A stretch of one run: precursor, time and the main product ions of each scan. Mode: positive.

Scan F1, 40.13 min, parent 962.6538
945.7664 611
944.7052 523
919.0123 175
913.5457 254
902.6748 378
878.6108 179
877.6952 267
871.5618 999
867.7386 164
861.7272 191
848.9695 133
699.6705 239
561.3057 258
529.2728 131

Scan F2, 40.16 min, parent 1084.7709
1067.9518 238
1067.3315 37
841.7117 38
813.6919 35
559.5066 30
387.3235 31
359.3151 34
271.2982 39
256.0065 34
255.2139 999
227.1747 381

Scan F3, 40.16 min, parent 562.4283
519.3337 939
503.3452 924
481.3877 578
338.3638 535
238.2550 545
166.0254 600
151.1474 749
142.1405 534
114.9492 581
111.1163 629
109.1013 999
97.0653 545
94.9802 538
90.8639 565

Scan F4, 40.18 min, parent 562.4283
545.4681 460
544.5508 999
543.6296 234
527.3848 144
526.5430 123
517.5941 106
504.4872 360
503.4998 146
502.4255 236
477.3202 100
476.3370 178
475.4955 190
467.2006 292
362.0089 112

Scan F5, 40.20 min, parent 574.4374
558.3402 325
557.5386 999
556.5925 259
543.5416 131
529.5928 114
519.4042 151
518.3854 138
517.3849 331
516.4857 198
515.4825 262
499.4917 105
474.3666 212
473.4126 116
445.3315 100

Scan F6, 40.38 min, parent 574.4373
565.4841 174
557.4517 272
556.6177 484
555.5861 362
539.4770 85
516.4157 999
515.4056 197
514.5901 104
497.3875 119
489.4886 105
473.4248 419
427.4991 91
255.2215 141
227.2756 102

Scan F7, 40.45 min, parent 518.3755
501.4687 33
473.3490 999
406.3741 150

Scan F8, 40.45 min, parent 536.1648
415.0352 188
359.0275 145
344.9752 317
341.0168 67
326.9645 77
299.0609 999
281.0503 618
239.0939 77
225.0420 78
223.0627 89
221.0835 111
167.0549 180
149.0444 619
147.0651 30

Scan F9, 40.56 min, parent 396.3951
379.4070 201
378.3746 999
368.4171 173
364.4396 59
361.3747 50
360.4443 118
354.3954 51
338.3661 91
337.2281 68
323.3433 64
310.3465 58
284.2739 201
282.3535 60
267.3312 57

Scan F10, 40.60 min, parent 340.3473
323.3867 999
322.3707 386
305.3693 485
303.3784 42

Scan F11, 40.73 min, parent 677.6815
659.7463 115
621.5638 54
619.5195 41
340.3800 552
339.3916 999
338.4054 582
322.3510 39

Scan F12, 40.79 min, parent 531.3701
513.5034 999
499.4914 97
495.8844 91
487.3552 107
475.4233 659
474.5204 67
473.5152 165
471.4930 105
459.3865 250
457.5574 86
419.4246 141
405.3440 69
403.3632 113
293.2934 75

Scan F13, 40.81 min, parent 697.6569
680.5930 999
679.5561 969
666.6187 127
661.2999 160
641.5229 124
639.5649 409
638.6250 825
637.6379 562
600.5998 311
599.6169 930
361.2570 181
360.2874 169
323.2955 160
184.1723 194

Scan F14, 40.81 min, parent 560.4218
517.3242 999
500.3865 42
499.3141 113
447.3644 52
417.2537 74
405.3683 34
397.3642 72
389.2864 35
363.2748 30
361.1929 33
140.1437 34
138.1272 64
120.9661 39

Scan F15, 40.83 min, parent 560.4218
543.4828 724
542.4837 999
541.5295 166
528.5425 112
525.4590 199
517.5042 920
504.6645 116
503.5225 118
502.4763 176
500.5003 321
499.3920 980
473.5139 244
447.4190 171
363.1875 120

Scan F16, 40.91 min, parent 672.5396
657.6134 41
613.5630 41
612.6374 222
561.4817 32
560.4847 999
501.4825 52
500.4900 42
475.4477 407

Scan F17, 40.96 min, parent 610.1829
418.9941 72
415.0354 104
400.9836 105
355.0688 999
344.9757 44
299.0610 221
285.0089 270
281.0505 116
266.9978 39
239.0941 153
221.0836 255
167.0549 48
149.0444 151

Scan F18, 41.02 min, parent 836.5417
819.8053 106
818.7936 220
804.7843 51
777.5912 329
776.7040 67
751.7640 55
749.6520 443
748.6155 198
738.8402 54
651.6115 999
629.6986 69
499.3175 72
283.2487 162
227.1641 210

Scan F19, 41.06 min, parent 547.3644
538.4682 50
530.5164 391
529.5117 999
528.5278 209
511.5390 64
501.5533 95
491.3851 174
490.4540 112
489.4927 156
487.2988 177
473.5068 101
459.4356 115
387.3585 54
237.2188 57

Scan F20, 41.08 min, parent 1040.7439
1023.8149 357
487.4712 46
387.3510 42
255.1953 999
227.2489 642

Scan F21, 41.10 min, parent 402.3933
385.2601 296
384.1506 522
367.2276 83
347.3179 74
329.3062 74
314.3427 59
283.2822 156
191.1431 66
154.9115 55
127.1249 82
125.1429 103
115.0500 999
97.0558 146
85.1113 102

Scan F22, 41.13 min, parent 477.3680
460.4181 203
459.5142 999
458.5426 110
445.5410 138
441.5299 101
431.5165 60
421.4291 192
420.4252 39
419.4623 100
417.3022 136
403.3893 44
401.4752 48
335.3959 63
209.2175 71

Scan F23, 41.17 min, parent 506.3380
489.4137 256
488.4962 999
474.5634 81
464.0804 38
450.3626 65
448.4172 98
446.5066 67
443.1705 49
429.3904 38
418.2077 52
409.3725 42
408.2570 184
284.1159 37
266.2467 56

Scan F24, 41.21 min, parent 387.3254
370.3219 231
369.3930 126
352.3397 47
219.0663 99
201.7636 48
201.0748 999
173.0502 84

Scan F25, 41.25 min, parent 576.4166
559.5143 576
558.5460 999
557.4883 220
544.6232 93
541.5945 212
540.7216 78
521.4287 194
519.3880 122
518.4532 103
517.4462 162
516.4013 72
515.1816 91
491.5903 93
476.3582 118

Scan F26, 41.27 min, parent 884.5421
873.6642 245
867.6357 155
866.4750 999
848.8038 203
840.8035 257
839.9331 148
824.7272 233
810.5447 221
799.8416 211
797.7692 541
783.6571 258
600.3313 223
547.3552 313
521.1456 331

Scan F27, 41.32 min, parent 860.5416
843.8055 758
842.6505 999
802.5167 226
801.5956 835
800.7709 293
783.6888 160
773.6964 654
762.8499 165
734.7676 151
675.6146 844
653.6218 192
536.6632 162
523.3933 340
518.6116 233

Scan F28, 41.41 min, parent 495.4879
478.5330 999
477.4678 982
467.4821 44
459.5406 87
449.5126 54
439.3563 259
437.3890 112
436.2439 79
435.4170 152
421.2801 80
325.4038 44
323.3836 177
309.3843 168
208.2260 72

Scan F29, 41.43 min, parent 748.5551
731.6578 607
730.8221 160
563.6681 30
255.2699 73
227.2159 999
199.2153 38
184.1295 33

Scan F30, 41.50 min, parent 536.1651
503.1063 35
415.0354 467
359.0276 169
344.9754 208
341.0171 95
326.9644 48
299.0610 999
281.0505 612
239.0941 61
223.0629 98
221.0836 112
167.0550 155
149.0444 488
147.0651 35

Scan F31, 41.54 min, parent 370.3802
353.3928 339
352.4339 999
328.2576 40
326.3895 52
324.3828 127
282.2334 44
227.2555 30
123.0103 35
118.1104 34
112.1405 41

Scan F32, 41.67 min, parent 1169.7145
1153.5326 864
1151.8939 999
1150.9751 547
1091.7920 740
1051.7001 972
1039.9244 673
994.1416 598
980.0459 576
975.5203 523
974.8738 500
841.2736 626
792.5780 496
573.5364 601
509.4228 646

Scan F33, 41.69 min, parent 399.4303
382.3962 110
381.4413 999
357.4290 53
343.4258 42
339.0569 103
311.2607 54
300.0801 40
299.2106 935
273.2470 330
255.2030 805
231.2352 279
199.0963 114
129.0280 110

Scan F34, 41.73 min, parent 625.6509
607.5942 64
314.3490 516
313.3246 999
312.3347 525

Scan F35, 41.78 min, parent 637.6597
581.2398 999
525.1804 344
513.4379 49
393.0853 156
363.1710 102
337.0220 57
184.0732 40
163.0747 329

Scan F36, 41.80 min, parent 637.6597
619.5675 61
582.3286 91
581.3389 552
579.5833 34
326.3686 999
312.3481 216

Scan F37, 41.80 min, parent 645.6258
598.5123 999
587.4933 257
557.9025 223
533.3765 611
490.3839 409
486.3884 231
476.4075 321
378.2626 258
345.7871 205
312.7526 222
155.1955 227
123.0802 263
123.0392 249
95.0854 223

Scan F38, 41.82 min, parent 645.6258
628.5980 38
627.6604 109
533.4518 53
334.3304 999

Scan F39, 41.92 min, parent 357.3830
340.3348 116
339.2612 569
329.3566 40
313.2228 33
312.3404 999
301.3017 102
297.2567 57
273.1880 50
269.1950 45
257.2196 37
245.2207 241
227.2516 46
133.0522 34
115.1027 77

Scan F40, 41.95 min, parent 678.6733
650.1829 36
521.0452 32
365.2244 38
348.2612 39
305.7398 38
291.2302 99
251.3145 40
247.2048 187
184.0727 999
165.0908 63
144.8624 39
133.0858 197
121.0644 87

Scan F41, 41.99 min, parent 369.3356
351.3733 304
340.4154 104
327.2606 116
324.3584 999
313.3435 702
295.3019 268
151.1737 49
137.1626 101
125.1336 85
123.1577 85
111.0696 111
109.0573 94
97.0786 108
95.0648 122

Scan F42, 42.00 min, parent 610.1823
418.9941 71
415.0352 105
400.9836 91
355.0688 999
344.9756 43
299.0609 208
285.0089 278
281.0503 118
266.9981 35
239.0941 159
221.0835 250
167.0549 44
149.0444 164

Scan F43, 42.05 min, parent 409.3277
409.3231 999
392.3372 45
391.3835 862
390.4145 54
373.3004 149
353.2812 34
351.3358 69
349.1759 59
225.2077 30
193.1184 31
165.1160 34
151.0887 82
123.1441 45
109.0380 27

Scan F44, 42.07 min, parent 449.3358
433.1572 80
432.3592 101
431.4433 999
419.5146 112
417.3358 47
413.5052 110
405.4395 43
393.3907 99
391.4438 68
389.4190 111
375.2804 51
365.3897 42
165.1539 57
123.1205 41

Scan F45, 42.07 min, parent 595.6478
540.2548 91
539.2538 999
530.8678 66
502.1018 82
499.9077 56
483.2625 78
483.1805 88
282.1765 63
196.9543 59
194.7895 56
184.0726 126
175.0766 55
135.8970 60
108.0444 118

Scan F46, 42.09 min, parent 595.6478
587.6787 68
586.7904 62
579.3601 98
578.5087 201
577.5133 560
563.5916 114
560.6942 75
559.7257 79
540.3943 175
539.4067 999
537.6074 171
536.2979 61
535.5133 146
511.5590 69

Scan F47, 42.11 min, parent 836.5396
819.4457 68
818.5919 185
800.8009 40
777.6498 224
749.6768 409
748.6062 69
738.6787 51
651.5566 999
629.7498 60
357.0709 80
356.1663 45
355.1607 40
227.2764 43
207.9120 60

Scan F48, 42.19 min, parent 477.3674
460.4185 205
459.5227 999
458.6523 42
433.5132 39
431.4957 59
421.3639 131
419.4987 78
418.4769 32
417.5000 66
349.3212 33
209.2262 59
109.1350 31

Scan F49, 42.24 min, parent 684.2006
418.9947 97
400.9832 142
359.0273 999
355.0682 256
341.0168 476
299.0609 225
285.0088 370
281.0503 107
239.0938 236
225.0419 399
221.0835 396
184.0726 183
167.0550 154
149.0443 524

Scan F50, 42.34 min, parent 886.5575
869.7618 596
868.6624 725
842.7661 189
827.4822 934
809.6696 218
801.6670 175
799.6293 245
785.8070 185
760.8699 243
703.7162 421
626.7578 439
510.1733 253
509.2894 999
485.2653 809

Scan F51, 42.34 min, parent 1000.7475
255.2309 999
227.1995 990

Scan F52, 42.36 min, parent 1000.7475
983.8538 159
915.6628 45
387.3117 32
359.2390 65
299.2054 52
255.9414 39
255.1811 999
227.1444 628

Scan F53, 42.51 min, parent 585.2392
568.1343 999
566.7456 77
340.0686 107
211.1287 150

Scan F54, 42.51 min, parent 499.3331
499.3319 164
443.2693 999
387.2072 125

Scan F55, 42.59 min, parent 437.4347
419.4328 999
401.4502 478
393.4174 208
381.3613 375
377.3813 198
193.1656 511
191.1712 205
179.1865 321
165.1198 375
151.0991 602
137.0747 264
125.0936 298
123.0869 292
109.0918 340

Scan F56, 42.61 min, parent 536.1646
415.0352 452
359.0271 154
344.9750 208
341.0167 84
326.9643 50
299.0608 999
281.0502 605
239.0939 68
225.0420 40
223.0627 105
221.0835 110
167.0549 148
149.0443 512
147.0651 36

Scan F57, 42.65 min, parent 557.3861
549.2121 94
540.5151 189
539.5316 741
538.7585 197
521.4863 68
501.3563 999
500.4503 93
499.4525 124
498.5078 69
497.3915 107
459.5027 50
445.3935 58
371.2711 81
295.2236 48

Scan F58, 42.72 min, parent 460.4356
443.3629 297
442.4506 423
407.3307 35
404.3829 177
403.3362 64
400.4006 73
397.4771 36
387.4308 49
169.1945 46
165.1923 35
149.1815 40
131.0105 999
127.0800 37
113.0474 212

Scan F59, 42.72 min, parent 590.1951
590.1932 999
527.5911 63
449.3965 82
291.2316 247
264.2043 83
247.2056 167
203.8297 63
177.1125 87
173.0469 58
165.0900 153
161.2016 57
135.0800 76
133.0855 266
123.1170 75

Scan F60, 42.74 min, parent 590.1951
581.7650 46
573.5300 999
572.6285 656
571.5599 349
554.4079 41
533.5517 37
532.5383 106
531.5666 50
530.5588 101
529.5652 74
485.4787 50
460.2713 40
449.4873 103
447.4444 49

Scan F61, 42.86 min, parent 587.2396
570.1362 999
568.7743 82
529.5694 31
342.0411 81
212.1913 33
211.1249 85

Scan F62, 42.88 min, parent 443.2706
426.3761 53
425.4226 127
388.2236 47
387.2645 999
358.3246 56

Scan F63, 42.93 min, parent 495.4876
478.4601 286
477.4395 999
463.4721 83
459.5477 142
450.7691 38
449.5273 66
439.3307 303
437.4509 66
436.4753 85
435.4481 186
433.3458 36
421.3867 98
407.3847 48
267.2808 36

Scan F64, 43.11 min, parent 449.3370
433.1022 52
432.3546 133
431.4184 999
417.4483 72
413.3447 76
393.3442 123
391.4344 74
389.3742 89
375.4318 38
365.4222 49
361.3639 49
351.3831 44
309.2439 39
123.0874 62

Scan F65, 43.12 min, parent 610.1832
418.9944 75
415.0355 100
400.9839 109
355.0691 999
344.9755 42
299.0611 205
285.0091 273
281.0506 127
266.9979 34
239.0943 148
221.0836 238
167.0551 45
149.0445 157

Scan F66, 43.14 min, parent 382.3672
382.3714 999
364.3560 167
354.3716 490
324.3253 49
323.3298 349
305.3195 70
271.3171 21
151.1478 24
137.1320 34
123.1165 74
111.1165 54
109.1009 130
97.1010 91
95.0853 119

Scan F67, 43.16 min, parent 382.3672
364.3854 114
354.4207 999
323.3749 129

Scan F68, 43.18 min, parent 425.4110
408.3774 343
407.4172 999
389.4629 129
384.3447 49
381.3602 43
379.4340 50
369.2947 188
366.4029 99
365.4357 263
337.2336 67
313.3183 42
299.2895 50
295.1022 93
285.2596 42

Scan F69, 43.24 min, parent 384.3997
366.3715 203
324.3618 31
323.3297 999
90.0548 42

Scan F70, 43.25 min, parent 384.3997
367.3634 468
366.4204 633
342.4158 55
324.2343 51
323.3587 999

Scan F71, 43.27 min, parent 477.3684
460.4004 383
459.4384 999
458.4411 76
442.4815 45
433.5167 51
431.4858 62
421.4063 134
420.4716 66
419.4137 132
417.4017 92
403.1871 70
351.1585 43
268.3359 56
233.1736 42

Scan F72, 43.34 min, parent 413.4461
395.3323 63
366.3694 40
301.1396 999
298.3099 39
245.1528 44
189.0151 225
175.1110 35
171.0045 127
129.0541 49
123.1162 40
111.0435 60
109.1006 46
97.1006 42
95.0853 59

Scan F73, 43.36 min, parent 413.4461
396.3917 213
395.3234 999
377.3630 106
367.4163 118
357.3546 226
353.3562 154
329.2784 107
328.3618 83
302.2152 130
301.1902 420
287.2398 91
269.2333 228
255.1462 228
245.2315 95

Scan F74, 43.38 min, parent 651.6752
647.5787 59
595.3149 872
539.2532 999
483.1963 72
445.2105 108
435.1363 60
389.1506 84
334.8576 61
326.3413 274
312.2888 57
220.0633 64
185.0764 126
184.0726 684
107.9255 58

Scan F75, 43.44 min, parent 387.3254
370.4023 397
369.3806 115
352.4041 200
331.1836 123
243.2048 106
219.1599 98
217.2677 69
201.1572 999
173.0709 79

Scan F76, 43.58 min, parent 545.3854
528.3864 143
527.5198 999
526.7707 182
510.3877 60
509.2694 37
500.3523 184
489.4690 340
487.5659 64
485.3812 122
471.4083 161
469.3373 45
457.5156 51
415.3472 44
413.2955 42

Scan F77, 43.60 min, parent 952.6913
935.8014 186
935.1143 60
531.3938 32
515.3792 36
487.4284 33
255.1948 999
227.1569 669

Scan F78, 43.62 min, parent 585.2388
568.0424 999
566.5974 100
553.5312 44
552.6036 93
524.8885 32
371.3418 54
340.1201 54
211.1706 106

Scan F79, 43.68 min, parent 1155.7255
1137.8566 999
1111.7916 267
1076.3784 277
1068.8110 692
1035.4796 592
929.3837 564
891.0986 401
851.6499 501
848.9443 318
832.2633 315
823.5577 445
774.1355 488
521.4467 426
476.8459 283

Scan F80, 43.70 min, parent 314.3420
297.3086 36
296.4128 999

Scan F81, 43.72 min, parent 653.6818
636.5453 41
328.3418 581
327.3330 999
326.3424 501
255.2646 38

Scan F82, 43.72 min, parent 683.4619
552.6064 33
500.4420 239
283.2814 47
282.2782 120
265.2713 417
264.2679 999
253.2714 46
252.2678 141
146.9813 84

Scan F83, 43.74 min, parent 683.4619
666.4370 228
665.6667 98
624.5604 859
623.4959 57
552.8713 53
521.6149 157
520.6356 280
505.7198 75
504.6052 165
503.6160 549
502.5772 999
490.5667 50
265.2705 254
264.2898 799

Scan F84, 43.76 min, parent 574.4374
557.4751 431
556.4928 999
555.5964 679
542.4951 206
539.3982 211
538.6313 175
537.6834 144
518.5994 170
516.3541 165
514.5172 229
487.3849 600
461.5235 211
337.3259 309
319.3583 161

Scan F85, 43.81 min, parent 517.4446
502.5185 131
445.4811 51
406.1005 44
405.3818 999
363.3899 158

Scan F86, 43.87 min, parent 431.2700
413.3419 54
375.9962 59
375.2502 999
343.1183 34
320.9834 170
318.9804 97

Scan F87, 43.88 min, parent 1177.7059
1177.7042 81
1133.7158 101
886.6097 999
885.6068 441
884.6038 143

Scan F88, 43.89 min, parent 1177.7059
1159.8478 55
886.7358 999
885.7567 395
884.7648 144

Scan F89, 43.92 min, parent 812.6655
627.5300 110
605.5469 251
207.9972 999
184.0725 481
120.9656 170
110.0208 38

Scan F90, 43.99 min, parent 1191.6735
1147.6952 74
900.5782 134
884.6031 581
722.5516 43
542.2975 63
392.2463 34
380.2455 135
279.0379 284
261.0273 999
219.0167 49
201.0062 73
185.0117 44
170.9958 165
158.9960 67

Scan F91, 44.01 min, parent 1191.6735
1173.7902 111
900.7054 999
884.7290 406
882.6368 30
780.6696 41
542.3989 138

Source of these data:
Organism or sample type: Homo sapiens
Mass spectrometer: LTQ Orbitrap Velos
Material: primary lung fibroblasts
Time: 36 h
Method: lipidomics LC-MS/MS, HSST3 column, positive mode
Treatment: icMERS-CoV infection
Study: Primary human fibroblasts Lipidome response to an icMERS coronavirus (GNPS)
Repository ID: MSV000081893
